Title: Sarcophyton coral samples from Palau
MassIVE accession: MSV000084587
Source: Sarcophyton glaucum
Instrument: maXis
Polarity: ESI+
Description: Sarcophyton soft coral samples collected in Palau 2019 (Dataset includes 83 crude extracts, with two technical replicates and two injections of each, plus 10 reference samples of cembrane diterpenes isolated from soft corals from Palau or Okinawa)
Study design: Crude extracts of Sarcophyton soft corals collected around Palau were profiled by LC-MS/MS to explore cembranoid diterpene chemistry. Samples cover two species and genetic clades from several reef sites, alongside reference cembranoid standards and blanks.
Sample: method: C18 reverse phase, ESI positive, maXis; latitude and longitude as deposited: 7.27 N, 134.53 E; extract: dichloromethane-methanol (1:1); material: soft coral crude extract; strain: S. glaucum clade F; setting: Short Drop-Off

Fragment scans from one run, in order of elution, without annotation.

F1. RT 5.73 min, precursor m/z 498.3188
tall (> 50 %): 434.3190 438.2961 498.3191
medium (15–50 %): 374.2954 439.3000
short (≤ 15 %): 152.0436 166.0611 277.2014 334.2738 358.2994 363.2786 375.2987 418.3239 423.2722 435.3222 436.3253 440.2971 483.2961

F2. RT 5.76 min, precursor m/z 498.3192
tall (> 50 %): 434.3197 438.2965 498.3193
medium (15–50 %): 374.2956 439.3007
short (≤ 15 %): 152.0440 166.0620 277.2007 358.3000 363.2785 375.2988 418.3245 419.3256 423.2704 435.3224 436.3248 440.2979 483.2967

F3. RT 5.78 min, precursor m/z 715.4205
tall (> 50 %): 357.1949 715.4204
medium (15–50 %): 253.1800 281.1771 299.1887 358.1985 359.2122 399.2082
short (≤ 15 %): 147.0919 159.0934 183.0960 197.1129 211.1297 263.1652 300.1920 360.2163 381.1963 400.2112

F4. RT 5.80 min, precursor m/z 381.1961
tall (> 50 %): 321.1715 381.1960
medium (15–50 %): 133.0747 159.0933 322.1752
short (≤ 15 %): 105.0388 119.0563 131.0591 143.0593 145.0764 147.0906 157.0771 171.0955 183.0935 185.1116 197.1140 323.1857 339.1808

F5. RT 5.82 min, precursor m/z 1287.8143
tall (> 50 %): 655.3979
medium (15–50 %): 656.4016
short (≤ 15 %): 657.4067

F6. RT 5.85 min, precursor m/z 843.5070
tall (> 50 %): 843.5063
short (≤ 15 %): 339.1843 467.2724 509.2834 510.2908 527.2965 528.3008 529.3021 783.4838 784.4878 825.4955 826.5005 841.4914

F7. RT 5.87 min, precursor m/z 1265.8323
tall (> 50 %): 597.3938 615.4047 633.4158
medium (15–50 %): 569.3980 579.3832 598.3973 616.4080 634.4194
short (≤ 15 %): 285.1722 299.1888 303.1843 317.2005 339.2224 357.2340 551.3873 570.4012 580.3862 617.4124

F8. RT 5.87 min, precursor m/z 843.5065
tall (> 50 %): 843.5068
medium (15–50 %): 527.2968
short (≤ 15 %): 339.1842 467.2719 528.3010 529.3063 783.4863 784.4901 825.4982 841.4912

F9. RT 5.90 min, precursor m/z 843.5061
tall (> 50 %): 843.5068
medium (15–50 %): 527.2966
short (≤ 15 %): 339.1848 467.2743 528.3004 529.3030 783.4847 784.4888 825.4970 826.5001 841.4926

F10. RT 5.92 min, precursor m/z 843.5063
tall (> 50 %): 843.5064
medium (15–50 %): 527.2961
short (≤ 15 %): 339.1836 467.2741 510.2928 528.2994 529.3025 783.4850 784.4878 825.4966 826.4994 841.4910

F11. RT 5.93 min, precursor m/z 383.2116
tall (> 50 %): 383.2121
medium (15–50 %): 323.1870
short (≤ 15 %): 95.0528 107.0546 109.0709 119.0574 131.0569 133.0745 135.0897 145.0748 147.0934 157.0768 173.1099 321.1726 324.1918 325.2016 341.1971 381.1953

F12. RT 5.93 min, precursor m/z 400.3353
tall (> 50 %): 84.9944 400.3353
medium (15–50 %): 341.2616 398.2636
short (≤ 15 %): 81.0363 85.9976 95.0550 109.0705 133.0754 138.0250 139.0337 144.0775 145.0782 147.0931 175.0529 239.2219 334.2639 339.1846

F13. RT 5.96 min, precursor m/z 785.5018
tall (> 50 %): 135.0904 175.0535 433.2328 707.4698 783.4852
medium (15–50 %): 107.0551 121.0724 133.0745 147.0913 259.1536 405.2714 415.2213 434.2346 451.2429 503.2758 689.4559 708.4722 785.4988

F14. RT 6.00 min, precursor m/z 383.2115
tall (> 50 %): 323.1877 383.2121
short (≤ 15 %): 93.0379 105.0395 107.0552 119.0573 121.0740 133.0749 135.0910 145.0753 147.0917 157.0783 159.0937 171.0946 321.1705 324.1896 341.1989 381.1971

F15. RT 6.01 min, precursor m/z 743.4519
tall (> 50 %): 383.2119
medium (15–50 %): 323.1877 384.2153
short (≤ 15 %): 324.1916 381.1960 385.2202

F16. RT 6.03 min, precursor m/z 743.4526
tall (> 50 %): 383.2119
medium (15–50 %): 323.1879 381.1958 384.2155
short (≤ 15 %): 321.1704 324.1918 382.2010 385.2250 387.2435

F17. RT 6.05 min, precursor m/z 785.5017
tall (> 50 %): 783.4843
medium (15–50 %): 135.0904 175.0538 467.2722 485.2812 503.2755 707.4679 785.4987
short (≤ 15 %): 109.0713 121.0718 133.0740 147.0918 259.1542 431.2887 468.2772 504.2800 689.4599 708.4724

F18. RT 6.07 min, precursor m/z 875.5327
tall (> 50 %): 875.5325
medium (15–50 %): 527.2961
short (≤ 15 %): 175.0555 371.2120 372.2154 467.2690 528.3004 529.3037 543.2917 544.2985 815.5112 873.5204

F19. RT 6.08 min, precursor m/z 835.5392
tall (> 50 %): 135.0906 175.0533 259.1553
medium (15–50 %): 107.0557 121.0723 149.1082 177.0697 217.1773 415.2212 433.2335 449.3000 465.2601 527.2961 528.3016 689.4604 707.4660 832.5397 833.5389

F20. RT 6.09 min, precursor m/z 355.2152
tall (> 50 %): 355.2151
medium (15–50 %): 353.1994
short (≤ 15 %): 105.0377 114.0611 119.0566 131.0585 133.0735 143.0603 145.0759 157.0766 159.0932 169.0786 183.0951 187.1272 197.1109 243.1241 253.1802 254.2674

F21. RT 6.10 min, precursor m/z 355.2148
tall (> 50 %): 355.2152
medium (15–50 %): 353.1996
short (≤ 15 %): 119.0562 131.0578 133.0751 143.0611 145.0752 147.0909 157.0760 169.0781 171.0941 173.1096 183.0958 197.1132 225.1111 243.1217

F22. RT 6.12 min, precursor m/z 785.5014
tall (> 50 %): 467.2726 783.4841
medium (15–50 %): 468.2758 785.4919
short (≤ 15 %): 135.0908 147.0913 149.1081 175.0537 217.1770 259.1552 339.1837 431.2874 469.2809 485.2803 503.2770 689.4552 707.4678 708.4741

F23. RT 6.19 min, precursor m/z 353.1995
tall (> 50 %): 353.1996
short (≤ 15 %): 91.0211 105.0386 119.0564 131.0596 133.0753 143.0592 145.0779 157.0766 161.1091 171.0949 183.0928 185.0752 194.0755 195.0842 197.1123 203.0840 204.0868

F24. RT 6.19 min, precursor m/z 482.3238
tall (> 50 %): 418.3235 422.3015 482.3238
medium (15–50 %): 358.3006 419.3282 423.3032
short (≤ 15 %): 136.0472 150.0643 178.0980 220.1496 356.2844 359.3042 360.3132 416.3083 420.2827 424.3059 467.2976 480.3089

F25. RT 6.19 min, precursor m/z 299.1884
tall (> 50 %): 105.0391 119.0569 133.0739 143.0600 145.0757 155.0612 157.0773 159.0932 169.0787 171.0941 173.0731 183.0957 187.0911 197.1131 215.1256 227.1263 253.1801 299.1885

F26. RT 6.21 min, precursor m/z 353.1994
tall (> 50 %): 353.1997
short (≤ 15 %): 81.0351 105.0385 119.0561 131.0584 133.0748 143.0597 145.0749 147.0908 159.0945 179.1219 180.1246 185.0699 194.0771 195.0826 203.0826 337.1386 350.6905

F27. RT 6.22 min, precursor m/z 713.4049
tall (> 50 %): 353.1997 397.1919 713.4048
medium (15–50 %): 398.1954
short (≤ 15 %): 337.1678 339.1834 340.1865 354.2030 355.2120 381.1970 383.2116 384.2152 385.2274 399.1997

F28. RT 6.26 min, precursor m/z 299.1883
tall (> 50 %): 105.0391 107.0559 119.0568 131.0581 133.0747 143.0603 145.0757 155.0614 157.0773 159.0938 169.0781 173.0736 183.0956 197.1123 215.1254 253.1798 299.1881
medium (15–50 %): 159.0565

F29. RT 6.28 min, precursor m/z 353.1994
tall (> 50 %): 353.1995
short (≤ 15 %): 93.0387 107.0550 119.0574 121.0736 133.0725 137.0704 143.0602 145.0752 147.0911 159.0947 161.1092 171.0937 179.1184 185.0708 187.0870 194.0764 203.0824

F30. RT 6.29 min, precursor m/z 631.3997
tall (> 50 %): 133.0743 159.0940 299.1866 585.3926 597.3939 613.3895 615.4022 631.3999
medium (15–50 %): 109.0716 147.0918 149.0714 183.0953 197.1127 269.1401 281.1757 569.3972 595.3755 614.3959

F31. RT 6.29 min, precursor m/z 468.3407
tall (> 50 %): 294.3033
medium (15–50 %): 295.3071 312.3153
short (≤ 15 %): 154.9861 296.3104 313.3185 392.2849 448.3134 466.3251

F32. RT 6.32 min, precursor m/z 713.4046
tall (> 50 %): 397.1920 713.4044
medium (15–50 %): 353.1999 398.1959
short (≤ 15 %): 337.1698 339.1841 340.1860 354.2033 357.2311 381.1983 395.1754 399.2054 400.2095 653.3813 655.3928 669.4174 711.3896

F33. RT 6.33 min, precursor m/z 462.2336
tall (> 50 %): 462.2336
medium (15–50 %): 294.3033
short (≤ 15 %): 177.0691 194.0972 217.0663 232.1525 251.1461 288.1807 289.1835 312.3145 352.1562 364.1941 372.2444 392.1910 398.2608 426.2556 427.2596 434.2366

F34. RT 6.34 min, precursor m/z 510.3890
tall (> 50 %): 104.0762 184.0526 510.3889
medium (15–50 %): 124.9721
short (≤ 15 %): 86.0628 105.0796 166.0397 185.0560

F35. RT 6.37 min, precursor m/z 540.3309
tall (> 50 %): 416.3079 476.3306 480.3078 540.3314
medium (15–50 %): 417.3112 418.3223 477.3342 481.3109
short (≤ 15 %): 194.0590 358.2997 359.3051 374.2940 419.3257 434.3183 435.3207 478.3363 482.3105 525.3112

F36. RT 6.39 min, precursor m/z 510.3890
tall (> 50 %): 104.0761 184.0523 510.3885
medium (15–50 %): 124.9719
short (≤ 15 %): 86.0628 105.0798 166.0405 185.0560

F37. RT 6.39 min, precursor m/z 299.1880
tall (> 50 %): 105.0392 131.0585 133.0744 143.0593 145.0752 155.0615 157.0779 159.0558 159.0931 169.0783 183.0961 253.1783 299.1875
medium (15–50 %): 119.0563 171.0946 197.1129 211.1290 215.1255

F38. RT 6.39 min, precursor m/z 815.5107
tall (> 50 %): 815.5103
medium (15–50 %): 485.2845
short (≤ 15 %): 353.1997 354.2041 486.2882 487.2926 813.4953

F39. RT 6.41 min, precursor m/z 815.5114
tall (> 50 %): 815.5109
medium (15–50 %): 485.2841
short (≤ 15 %): 353.2000 354.2032 486.2880 487.2903 813.4928

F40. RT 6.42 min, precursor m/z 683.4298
tall (> 50 %): 353.1997
medium (15–50 %): 354.2033
short (≤ 15 %): 355.2076 367.1801 371.2117

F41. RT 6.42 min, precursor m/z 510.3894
tall (> 50 %): 104.0761 184.0526 510.3889
medium (15–50 %): 124.9717
short (≤ 15 %): 86.0626 102.0592 105.0795 166.0401 185.0555 240.0836 508.3719

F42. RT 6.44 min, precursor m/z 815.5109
tall (> 50 %): 815.5094
medium (15–50 %): 485.2841
short (≤ 15 %): 175.0544 353.2003 354.2045 467.2718 468.2747 483.2652 485.3564 486.2876 487.2948 797.4998 813.4940

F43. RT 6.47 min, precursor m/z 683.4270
tall (> 50 %): 353.1998
medium (15–50 %): 354.2031 355.2151
short (≤ 15 %): 339.1830 356.2187 367.1805 371.2102 381.1976

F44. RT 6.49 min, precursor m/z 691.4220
tall (> 50 %): 121.0727 135.0907 355.2164 549.3722 567.3817 595.3773 613.3900 655.3994 688.4281 689.4096
medium (15–50 %): 133.0740 149.0713 159.0944 356.1881 356.2191 551.3862 569.3979 614.3901

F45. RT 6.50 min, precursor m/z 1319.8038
tall (> 50 %): 671.3936
medium (15–50 %): 672.3961
short (≤ 15 %): 641.4134 655.3963 656.4028 657.4102 670.4688 673.4005 683.3934 684.3998 685.4020 713.4009 714.4082

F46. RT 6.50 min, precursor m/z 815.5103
tall (> 50 %): 485.2843 815.5104
medium (15–50 %): 419.3188 471.3252 486.2886
short (≤ 15 %): 175.0539 184.0519 353.1989 371.2082 420.3226 467.2725 468.2753 472.3274 487.2905 488.3216 797.4973 798.4987 813.5108

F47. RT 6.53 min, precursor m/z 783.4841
tall (> 50 %): 783.4836
medium (15–50 %): 419.3184 467.2730
short (≤ 15 %): 184.0522 336.1748 339.1832 402.2482 402.7481 420.3221 465.2567 468.2779 469.2850 471.3246 472.3290 560.3542 560.8563 765.4715 781.4688

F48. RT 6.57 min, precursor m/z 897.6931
tall (> 50 %): 317.2942
medium (15–50 %): 93.0219 318.2971
short (≤ 15 %): 75.0079 133.0235 155.1563 225.2389 299.2823 319.3010 395.3067 451.2347 471.3265 543.2917

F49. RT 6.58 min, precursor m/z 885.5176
tall (> 50 %): 885.5177
medium (15–50 %): 527.2960
short (≤ 15 %): 381.1936 438.2961 440.3107 441.3143 467.2715 471.3245 528.2994 529.3029 807.4830 823.4929 825.4957 826.4996 827.5061 867.5050 883.5022

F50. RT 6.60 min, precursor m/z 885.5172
tall (> 50 %): 885.5175
medium (15–50 %): 527.2957
short (≤ 15 %): 381.1956 440.3114 441.3148 467.2750 471.3276 509.2839 528.2993 529.3028 765.4713 807.4861 825.4966 826.4994 827.5002 867.5062 868.5094 883.5032

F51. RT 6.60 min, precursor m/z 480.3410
tall (> 50 %): 308.3199
medium (15–50 %): 309.3238 326.3320
short (≤ 15 %): 98.0644 98.9526 154.9866 172.9989 310.3268 327.3344 406.3020 462.3295 480.3419

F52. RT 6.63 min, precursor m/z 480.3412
tall (> 50 %): 308.3202
medium (15–50 %): 309.3231 326.3312
short (≤ 15 %): 98.0648 98.9533 154.9865 310.3272 327.3326 406.3023 462.3323 480.3404

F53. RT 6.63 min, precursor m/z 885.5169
tall (> 50 %): 885.5175
medium (15–50 %): 527.2961
short (≤ 15 %): 381.1969 467.2723 509.2839 528.2991 529.3047 807.4850 808.4886 825.4966 826.4975 827.5001 867.5089 868.5088 883.5016

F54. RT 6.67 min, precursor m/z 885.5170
tall (> 50 %): 885.5168
medium (15–50 %): 527.2957
short (≤ 15 %): 381.1947 467.2727 509.2862 510.2900 528.2990 529.3036 807.4841 808.4880 825.4956 826.5002 827.5043 867.5060 868.5095

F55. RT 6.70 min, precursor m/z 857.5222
tall (> 50 %): 857.5216
short (≤ 15 %): 353.2008 467.2728 527.2963 528.3004 529.3026 797.5001 798.5029 855.5060

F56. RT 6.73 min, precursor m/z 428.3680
tall (> 50 %): 84.9945 428.3680
medium (15–50 %): 369.2921
short (≤ 15 %): 85.9982 109.0711 144.0767 267.2555 370.2964

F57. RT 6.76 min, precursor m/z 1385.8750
tall (> 50 %): 615.4044 675.4277 697.4094 715.4197
medium (15–50 %): 551.3856 569.3995 597.3949 598.3961 616.4080 657.4158 658.4208 676.4318 698.4113 716.4221
short (≤ 15 %): 553.4027 570.4014 571.4092 587.4122

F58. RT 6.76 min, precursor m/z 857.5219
tall (> 50 %): 857.5219
medium (15–50 %): 527.2957
short (≤ 15 %): 353.2000 354.2039 467.2719 528.3004 529.3037 797.5017 798.5047 855.5024

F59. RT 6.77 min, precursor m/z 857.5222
tall (> 50 %): 857.5218
medium (15–50 %): 527.2954
short (≤ 15 %): 353.1995 467.2735 528.2996 529.3022 797.4989 798.5039 855.5123

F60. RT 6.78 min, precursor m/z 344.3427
tall (> 50 %): 74.0241 344.3421
short (≤ 15 %): 71.0501 85.0666 92.0388 105.0401 107.0544 109.0720 119.0569 121.0719 133.0743 135.0899 143.0587 147.0919 157.0780 159.0923 161.1073 199.1299

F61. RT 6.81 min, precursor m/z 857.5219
tall (> 50 %): 857.5221
medium (15–50 %): 527.2960 528.2995
short (≤ 15 %): 353.2005 467.2732 529.3024 797.4987 798.5024 855.5052

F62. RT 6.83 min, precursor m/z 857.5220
tall (> 50 %): 527.2959 857.5223
medium (15–50 %): 528.2996
short (≤ 15 %): 353.1994 467.2730 529.3029 797.4983

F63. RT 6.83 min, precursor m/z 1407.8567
tall (> 50 %): 715.4202
medium (15–50 %): 716.4232
short (≤ 15 %): 717.4285 718.4316

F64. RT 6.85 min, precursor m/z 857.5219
tall (> 50 %): 527.2961 857.5217
medium (15–50 %): 528.2994
short (≤ 15 %): 353.2001 467.2713 529.3027 797.4985

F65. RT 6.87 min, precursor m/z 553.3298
tall (> 50 %): 157.0768 169.0787 171.0945 197.1120 211.1296 553.3300
medium (15–50 %): 119.0568 121.0357 121.0731 143.0597 145.0760 181.0802 183.0959 195.0971 209.1128 223.1302 235.1316 237.1479

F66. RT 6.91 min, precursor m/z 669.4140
tall (> 50 %): 669.4130
medium (15–50 %): 339.1835 353.1999
short (≤ 15 %): 147.0908 297.1714 337.1692 340.1878 341.1979 351.1846 352.1901 354.2021 355.1806 355.2091 356.1846 625.4257 651.4045 652.4045 667.4000

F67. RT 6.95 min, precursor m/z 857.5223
tall (> 50 %): 857.5220
medium (15–50 %): 440.3118 527.2963
short (≤ 15 %): 353.2000 354.2040 376.3107 441.3151 442.3123 467.2736 528.2997 529.3031 797.5009 798.5040

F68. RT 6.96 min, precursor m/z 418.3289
tall (> 50 %): 354.3277
medium (15–50 %): 336.3165 355.3311
short (≤ 15 %): 90.0045 108.0174 337.3198 356.3338

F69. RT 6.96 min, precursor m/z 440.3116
tall (> 50 %): 440.3116
medium (15–50 %): 376.3111
short (≤ 15 %): 124.0086 125.0163 130.0028 152.0438 153.0494 163.0731 166.0611 176.0829 194.0951 222.1289 236.1447 360.3148 361.3192 362.2943 377.3143 425.2869

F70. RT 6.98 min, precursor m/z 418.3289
tall (> 50 %): 336.3165 354.3277
medium (15–50 %): 108.0176 355.3310
short (≤ 15 %): 90.0042 126.0630 337.3198 356.3336

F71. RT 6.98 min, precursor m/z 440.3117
tall (> 50 %): 440.3115
medium (15–50 %): 376.3105
short (≤ 15 %): 124.0090 125.0168 149.0569 152.0436 153.0486 166.0614 194.0958 211.0759 222.1282 236.1456 306.2289 360.3149 361.3189 362.2960 377.3138 425.2890

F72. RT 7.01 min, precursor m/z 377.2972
tall (> 50 %): 123.0522 321.2317 377.2965
medium (15–50 %): 179.1220
short (≤ 15 %): 95.0534 109.0348 109.0703 119.0568 121.0722 124.0556 133.0742 137.0700 180.1243 303.2186 310.3000 311.3027 322.2353 359.2878

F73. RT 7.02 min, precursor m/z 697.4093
tall (> 50 %): 697.4087
medium (15–50 %): 637.3866 638.3911
short (≤ 15 %): 321.1745 339.1831 340.1880 381.1959 382.2036 397.1920 399.2097 571.4146 593.3953 594.3971 599.4094 617.4172 619.3756 639.3966 695.3950

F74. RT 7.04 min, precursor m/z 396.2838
tall (> 50 %): 357.2310 396.2833
medium (15–50 %): 358.2354
short (≤ 15 %): 81.0360 95.0529 109.0712 121.0715 133.0738 137.0333 137.0560 144.0562 145.0768 159.0943 175.0547 189.0695 242.1115 311.1774 332.2822
